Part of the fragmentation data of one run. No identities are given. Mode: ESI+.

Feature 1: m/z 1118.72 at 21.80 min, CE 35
759.14 22
877.44 15
888.22 19
890.57 29
892.65 15
909.78 44
1075.18 29
1097.00 100

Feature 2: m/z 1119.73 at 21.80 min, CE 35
762.72 14
763.40 9
924.83 5
938.69 33
958.47 31
1012.64 38
1018.80 100
1092.11 8
1101.86 38

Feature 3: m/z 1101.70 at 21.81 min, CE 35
339.14 5
357.22 1
372.11 3
391.21 4
485.29 18
486.22 6
504.24 4
514.40 2
535.85 1
598.33 2
607.26 11
619.48 1
632.24 4
637.28 1
647.30 30
665.26 100
712.57 1
745.29 2
833.33 2
834.34 3
873.67 1
891.44 8
892.35 6
970.47 6
988.45 4
1043.43 15
1073.56 2
1083.59 26

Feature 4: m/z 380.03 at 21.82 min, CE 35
311.92 100

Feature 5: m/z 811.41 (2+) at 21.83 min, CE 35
308.24 3
439.00 3
666.11 13
667.02 2
680.15 54
681.04 12
714.31 2
722.68 14
723.55 3
727.69 6
728.62 3
736.58 100
737.46 29
788.16 23
789.12 3
793.59 12
794.65 2
801.89 6
994.50 3
995.40 3
1065.51 6
1066.46 4
1164.50 15
1165.53 18
1166.52 5
1221.61 7
1222.56 6
1223.54 3

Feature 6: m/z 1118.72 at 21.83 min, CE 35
666.51 24
667.21 10
681.00 11
728.36 11
750.67 22
844.72 25
938.70 42
956.33 54
1060.63 100
1072.92 9
1083.90 38
1100.23 50

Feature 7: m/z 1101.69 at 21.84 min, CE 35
339.27 5
357.26 3
372.28 3
391.19 2
485.24 16
486.24 8
504.26 4
514.42 4
536.23 4
598.44 2
607.37 10
619.35 1
632.34 3
637.32 3
647.29 29
665.23 100
745.36 2
859.55 2
873.59 3
875.39 2
891.48 7
892.36 7
970.33 6
988.48 4
1042.94 2
1043.56 17
1073.46 2
1083.58 32

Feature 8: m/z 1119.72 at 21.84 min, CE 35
475.29 12
669.04 12
682.99 6
783.35 20
828.97 19
895.51 33
917.09 50
957.62 40
962.90 8
981.36 12
1001.96 38
1024.55 100
1073.29 29
1075.49 23
1101.71 21

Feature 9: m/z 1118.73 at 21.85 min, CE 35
524.40 46
681.88 12
740.31 28
743.18 47
749.87 36
760.98 58
762.37 100
886.38 11
893.80 29
1070.17 23
1091.49 78

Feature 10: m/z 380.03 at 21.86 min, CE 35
311.93 100

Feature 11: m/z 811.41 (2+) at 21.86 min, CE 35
308.34 3
456.27 3
665.82 5
666.48 13
680.10 77
680.99 12
722.71 16
723.41 4
727.74 6
736.31 64
737.03 100
737.95 5
788.10 26
789.01 6
793.19 11
794.14 7
801.72 6
994.44 4
995.38 4
1065.45 10
1066.45 6
1067.55 2
1164.57 22
1165.63 17
1166.57 4
1221.60 6
1222.64 6
1223.66 4

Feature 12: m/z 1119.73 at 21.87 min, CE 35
437.34 64
655.77 44
735.41 100
761.95 52
921.89 37
1070.74 72
1083.00 34
1092.02 35
